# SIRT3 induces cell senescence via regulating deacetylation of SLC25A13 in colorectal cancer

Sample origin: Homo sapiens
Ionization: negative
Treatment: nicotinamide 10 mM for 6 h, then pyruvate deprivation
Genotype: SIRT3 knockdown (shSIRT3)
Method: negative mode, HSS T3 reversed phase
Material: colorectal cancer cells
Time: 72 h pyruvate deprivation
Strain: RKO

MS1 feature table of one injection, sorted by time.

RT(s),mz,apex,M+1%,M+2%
805,183.9327,6.6e5,-,-
805,429.1720,5.4e5,-,-
805,136.8898,4.1e5,-,-
805,213.0138,3.0e5,-,-
805,107.0362,2.5e5,-,-
805,141.0191,2.4e5,-,-
805,228.9927,2.2e5,-,-
806,134.8928,1.2e6,-,-
806,194.9722,8.1e5,-,-
806,203.9380,4.1e5,-,-
806,196.9704,3.7e5,-,-
806,205.9648,3.3e5,-,-
806,116.9325,1.7e5,-,-
806,135.8929,1.6e5,-,-
807,353.2143,1.2e6,-,-
808,309.1730,1.5e6,-,-
808,904.6147,1.2e6,52,18
808,173.9245,1.2e6,-,-
808,865.4991,8.8e5,54,-
808,367.2296,7.6e5,-,-
808,283.1362,6.7e5,-,-
808,323.1674,6.6e5,-,-
808,773.5319,5.1e5,-,-
808,421.2250,5.0e5,-,-
808,397.2248,4.4e5,-,-
808,98.9472,2.7e5,-,-
808,485.2806,2.7e5,-,-
808,857.5151,2.1e6,43,24
808,187.9402,1.8e6,-,-
808,232.9299,1.5e6,18,-
808,91.9193,1.5e6,-,-
808,359.8437,1.4e6,-,-
808,145.9399,1.3e6,-,-
808,323.8712,1.2e6,-,-
808,148.9169,1.1e6,-,-
808,211.9130,1.1e6,-,-
808,102.9215,1.1e6,-,-
808,206.9202,9.3e5,-,-
808,191.9447,8.8e5,-,-
808,390.8702,7.8e5,-,-
808,229.9359,7.0e5,-,-
808,269.1302,7.0e5,-,-
808,129.9739,6.4e5,-,-
808,481.2554,6.3e5,-,-
808,558.2813,5.9e5,-,-
808,707.5920,5.0e5,-,-
808,552.2717,4.6e5,-,-
808,555.2705,4.5e5,-,-
808,360.8796,4.5e5,-,-
808,102.9312,4.2e5,-,-
808,582.2817,3.2e5,-,-
808,536.2973,3.0e5,-,-
808,902.6368,3.0e5,-,-
809,509.2867,2.1e6,29,-
809,714.5053,1.9e6,38,-
809,148.9372,1.9e6,-,-
809,146.9641,1.8e6,-,-
809,571.2870,1.7e6,27,-
809,624.2220,1.7e6,34,-
809,810.5264,1.5e6,51,-
809,569.2712,1.1e6,-,-
809,760.5113,8.3e5,25,-
809,750.5252,8.0e5,36,-
809,717.5240,8.0e5,23,-
809,496.2664,7.5e5,-,-
809,744.5558,7.2e5,-,-
809,621.3019,6.3e5,-,-
809,524.2973,6.0e5,-,-
809,579.2198,5.5e5,-,-
809,764.5203,5.2e5,-,-
809,506.2867,5.2e5,-,-
809,483.2716,4.9e5,-,-
809,826.5556,4.9e5,51,-
809,595.2867,4.7e5,-,-
809,528.2709,4.6e5,-,-
809,511.3030,4.3e5,-,-
809,281.2469,4.2e5,-,-
809,163.9118,4.1e5,-,-
809,98.9049,3.9e5,-,-
809,125.8972,3.9e5,-,-
809,798.5262,3.8e5,-,-
809,528.3072,3.5e5,-,-
809,829.5761,3.4e5,-,-
809,507.2709,3.3e5,-,-
809,541.2877,3.1e5,-,-
809,590.3441,3.1e5,-,-
809,536.2061,2.9e5,-,-
809,686.4738,2.9e5,-,-
809,741.5243,2.9e5,-,-
809,119.9218,2.9e5,-,-
809,850.5565,2.6e5,-,-
809,790.5567,2.4e5,-,-
809,738.5058,2.1e5,-,-
809,712.4896,2.0e5,-,-
809,151.0383,2.0e5,-,-
809,772.5108,1.9e5,-,-
809,435.2501,1.9e5,-,-
809,89.1746,1.6e5,-,-
810,309.8550,1.2e6,-,-
810,228.9033,1.2e6,-,-
810,748.5100,1.1e6,41,-
810,745.5482,1.1e6,37,-
810,522.2820,8.8e5,-,-
810,800.5418,8.8e5,60,-
810,688.4901,6.8e5,32,-
810,223.9104,6.4e5,-,-
810,790.5931,5.9e5,47,-
810,170.8691,5.7e5,-,-
810,762.5617,5.0e5,43,-
810,455.7849,4.5e5,-,-
810,552.3286,3.8e5,-,-
810,182.9177,3.8e5,-,-
810,311.8505,3.6e5,-,-
810,855.6555,2.9e5,-,-
810,825.5455,2.2e5,-,-
810,762.5275,2.1e5,-,-
810,816.5725,1.8e5,-,-
811,136.8614,1.8e6,-,-
811,159.8850,1.6e6,-,-
811,199.8853,1.5e6,-,-
811,161.8830,1.1e6,-,-
811,187.9272,9.6e5,-,-
811,153.8982,7.2e5,-,-
811,206.9712,7.2e5,-,-
811,160.8402,5.0e5,-,-
811,205.9217,4.7e5,-,-
811,138.8583,3.9e5,-,-
811,225.9076,2.7e5,-,-
811,948.4865,2.2e5,-,-
811,558.7145,2.2e5,-,-
811,457.0973,2.1e5,-,-
811,181.0702,2.0e5,-,-
811,99.0433,1.8e5,-,-
812,484.7877,1.5e6,-,-
812,180.9173,1.1e6,-,-
812,123.9001,1.0e6,-,-
812,163.9270,7.9e5,-,-
812,141.8662,7.7e5,-,-
812,128.9577,5.4e5,-,-
812,236.9285,4.5e5,-,-
812,129.0368,4.3e5,-,-
812,241.0709,4.2e5,-,-
812,372.8379,3.7e5,-,-
812,178.9142,2.9e5,-,-
812,163.8803,2.8e5,-,-
812,155.8952,2.7e5,-,-
812,950.4991,2.3e5,-,-
812,934.4503,2.2e5,-,-
812,821.5625,1.8e5,-,-
813,353.8473,2.0e6,-,-
813,180.8980,1.8e6,-,-
813,102.9469,1.5e6,-,-
813,168.8853,1.2e6,-,-
813,222.9121,9.6e5,-,-
813,143.8633,5.8e5,-,-
813,343.8185,5.7e5,-,-
813,404.8444,4.9e5,-,-
813,170.8824,4.1e5,-,-
813,556.7173,3.9e5,-,-
813,191.8535,3.8e5,-,-
813,724.1470,3.6e5,-,-
813,101.9231,3.4e5,-,-
813,159.8768,3.2e5,-,-
813,185.8640,3.2e5,-,-
813,345.8175,2.9e5,-,-
813,501.7778,2.5e5,-,-
813,143.9371,2.5e5,-,-
813,196.9249,2.4e5,-,-
813,369.8412,2.4e5,-,-
813,474.7581,2.3e5,-,-
813,420.8396,2.3e5,-,-
813,172.0599,1.9e5,-,-
813,143.9078,1.8e5,-,-
814,349.8656,1.9e6,15,-
814,122.8923,1.8e6,-,-
814,482.7872,1.5e6,-,-
814,326.8286,1.3e6,11,-
814,248.0789,1.1e6,32,-
814,352.8522,1.1e6,-,-
814,370.8374,9.9e5,-,-
814,105.9340,8.6e5,-,-
814,498.7821,5.8e5,-,-
814,554.7170,5.3e5,-,-
814,141.9107,5.1e5,-,-
814,144.9414,4.3e5,-,-
814,481.7905,2.9e5,-,-
814,421.7953,2.2e5,-,-
814,324.8335,1.9e5,-,-
814,128.9500,1.6e5,-,-
815,87.9234,1.7e6,-,-
815,334.8623,1.5e6,-,-
815,119.9133,4.3e5,-,-
815,499.7776,3.0e5,-,-
815,480.7919,3.0e5,-,-
815,275.9048,2.3e5,-,-
815,333.8576,2.0e5,-,-
816,188.9315,2.0e6,-,-
816,191.9271,4.9e5,-,-
816,190.9359,2.1e5,-,-
816,299.8233,2.0e5,-,-
816,334.8785,2.0e5,-,-
816,309.8645,1.8e5,-,-
817,182.8950,6.5e5,-,-
817,408.7869,4.3e5,-,-
817,466.8150,2.8e5,-,-
817,315.8240,2.2e5,-,-
817,316.7997,1.8e5,-,-
818,310.8632,7.6e5,-,-
818,178.9761,6.5e5,-,-
818,453.7846,5.3e5,-,-
818,342.8425,3.9e5,-,-
818,351.8530,2.7e5,-,-
818,312.8585,2.6e5,-,-
818,439.8058,2.0e5,-,-
818,147.9372,1.8e5,-,-
819,321.8708,6.2e5,-,-
819,136.9079,4.9e5,-,-
819,306.8673,4.6e5,-,-
819,188.9476,2.9e5,-,-
819,342.8231,2.4e5,-,-
819,327.8533,2.3e5,-,-
819,366.8556,2.0e5,-,-
819,234.7601,1.6e5,-,-
820,212.8832,8.4e5,-,-
820,297.8259,6.0e5,-,-
820,561.5376,2.1e5,-,-
820,232.7626,2.1e5,-,-
820,138.9050,1.9e5,-,-
820,147.9402,1.9e5,-,-
820,161.8740,1.6e5,-,-
820,190.9339,1.6e5,-,-
820,298.8338,4.1e5,-,-
820,188.8931,3.2e5,-,-
820,424.7821,3.1e5,-,-
820,314.8162,3.0e5,-,-
820,311.8421,1.8e5,-,-
821,186.8960,9.7e5,-,-
821,149.9111,1.9e5,-,-
821,571.7067,1.7e5,-,-
821,155.8724,1.7e5,-,-
821,470.7750,1.7e5,-,-
822,195.9045,1.9e6,-,-
822,239.9023,1.8e6,-,-
822,324.8448,8.8e5,-,-
822,325.8527,7.8e5,-,-
822,213.9152,7.1e5,-,-
822,292.8952,2.3e5,-,-
822,308.0975,1.6e5,-,-
823,240.9008,7.4e5,-,-
823,124.8893,5.6e5,-,-
823,247.8913,4.5e5,-,-
823,341.8345,3.1e5,-,-
823,107.0344,1.7e5,-,-
823,278.8519,1.7e5,-,-
823,379.8636,1.6e5,-,-
824,224.9199,1.9e6,-,-
824,244.8834,5.7e5,-,-
824,379.7727,3.0e5,-,-
824,233.8423,2.6e5,-,-
824,326.8449,2.6e5,-,-
824,244.8957,2.2e5,-,-
825,242.8862,2.1e6,-,-
825,269.9054,1.5e6,-,-
825,232.8574,1.4e6,-,-
825,249.8477,1.3e6,-,-
825,241.9103,1.3e6,-,-
825,222.8285,1.1e6,-,-
825,224.8255,1.1e6,-,-
825,234.8545,1.1e6,-,-
825,307.8428,1.0e6,-,-
825,276.8666,9.9e5,-,-
825,214.8910,9.5e5,-,-
825,251.8448,8.4e5,-,-
825,231.8814,8.0e5,-,-
825,278.8401,3.6e5,-,-
825,116.8854,3.5e5,-,-
825,235.8426,3.3e5,-,-
825,204.8623,3.1e5,-,-
825,226.8227,3.0e5,-,-
825,216.8880,3.0e5,-,-
825,206.8595,2.9e5,-,-
825,441.7845,1.7e5,-,-
826,100.9317,1.9e6,-,-
826,125.8712,2.3e5,-,-
827,116.9194,2.0e6,-,-
827,217.8641,1.9e6,-,-
827,199.8034,1.6e6,-,-
827,197.9009,1.3e6,-,-
827,209.8323,1.2e6,-,-
827,116.9222,8.6e5,-,-
827,494.7877,6.9e5,31,-
827,187.8719,5.8e5,-,-
827,157.8612,5.1e5,-,-
827,159.8583,4.0e5,-,-
827,189.8690,4.0e5,-,-
827,219.8612,3.7e5,-,-
827,656.7124,3.1e5,-,-
827,358.8398,3.0e5,-,-
827,177.8432,2.9e5,-,-
827,213.8712,2.5e5,-,-
827,352.7536,2.1e5,-,-
827,582.7119,2.1e5,-,-
827,354.7524,1.9e5,-,-
827,132.0549,1.6e5,-,-
828,201.8005,4.0e5,-,-
828,262.8575,3.7e5,-,-
828,203.8433,3.7e5,-,-
828,282.8209,3.5e5,-,-
828,361.7858,2.7e5,-,-
828,436.7824,2.5e5,-,-
828,438.7829,2.5e5,-,-
828,360.7872,2.3e5,-,-
828,393.7563,2.2e5,-,-
828,254.9899,2.0e5,-,-
828,374.7825,1.9e5,-,-
828,253.8181,1.6e5,-,-
829,136.8898,1.6e6,-,-
829,280.8238,1.1e6,-,-
829,434.7126,9.3e5,25,40
829,135.8929,5.5e5,-,-
829,258.8554,5.2e5,-,-
829,272.7873,4.5e5,-,-
829,153.8667,4.3e5,-,-
829,174.8622,4.2e5,-,-
829,251.8210,4.1e5,-,-
829,403.7851,4.1e5,-,-
829,172.8618,3.2e5,-,-
829,320.7730,3.2e5,-,-
829,220.8478,3.1e5,-,-
829,164.8958,2.7e5,-,-
829,228.8525,2.6e5,-,-
829,215.8551,2.5e5,-,-
829,432.7173,2.3e5,-,-
829,255.8606,2.3e5,-,-
829,236.8338,2.1e5,-,-
829,237.7977,2.0e5,-,-
829,273.8262,2.0e5,-,-
829,377.7902,1.9e5,-,-
829,137.8900,1.7e5,-,-
830,132.9216,2.1e6,-,-
830,257.8554,2.0e6,-,-
830,218.8516,1.9e6,-,-
830,163.8956,1.7e6,-,-
830,314.7828,1.6e6,-,-
830,113.9244,1.6e6,-,-
830,145.9218,1.4e6,-,-
830,234.8185,1.1e6,-,-
830,288.8577,1.1e6,-,-
830,287.7746,1.0e6,21,-
830,246.8626,1.0e6,-,-
830,189.8494,9.6e5,-,-
830,100.9241,8.9e5,-,-
830,306.7485,8.6e5,27,-
830,379.7850,7.2e5,-,-
830,387.6995,6.9e5,-,-
830,256.8452,6.9e5,-,-
830,233.8547,6.9e5,-,-
830,333.7796,6.9e5,-,-
830,297.7319,6.8e5,-,-
830,259.8546,6.5e5,-,-
830,97.9294,6.5e5,-,-
830,212.9093,6.3e5,-,-
830,165.8927,6.1e5,-,-
830,433.7043,6.0e5,-,-
830,378.7771,5.9e5,-,-
830,101.9319,5.8e5,-,-
830,191.8447,5.8e5,-,-
830,174.9246,5.5e5,-,-
830,142.9271,5.5e5,-,-
830,357.7804,5.3e5,-,-
830,205.8596,5.2e5,-,-
830,129.9345,5.1e5,-,-
830,462.7072,4.7e5,-,-
830,361.7751,4.6e5,-,-
830,246.8852,4.5e5,-,-
830,407.7794,4.1e5,-,-
830,171.9690,3.9e5,-,-
830,241.7920,3.8e5,-,-
830,206.8230,3.8e5,-,-
830,294.8296,3.8e5,-,-
830,315.7817,3.4e5,-,-
830,188.8568,3.3e5,-,-
830,264.8581,3.3e5,-,-
830,606.0720,3.3e5,-,-
830,183.9327,3.3e5,-,-
830,388.7985,3.0e5,-,-
830,283.7800,2.9e5,-,-
830,98.9373,2.7e5,-,-
830,133.9218,2.7e5,-,-
830,155.0445,2.7e5,-,-
830,155.8639,2.5e5,-,-
830,171.9300,2.3e5,-,-
830,296.8185,2.1e5,-,-
830,381.7850,1.9e5,-,-
830,243.7892,1.9e5,-,-
830,384.7645,1.6e5,-,-
831,161.9118,1.8e6,-,-
831,362.7822,1.2e6,20,63
831,466.7926,4.8e5,-,-
831,333.7680,4.7e5,27,-
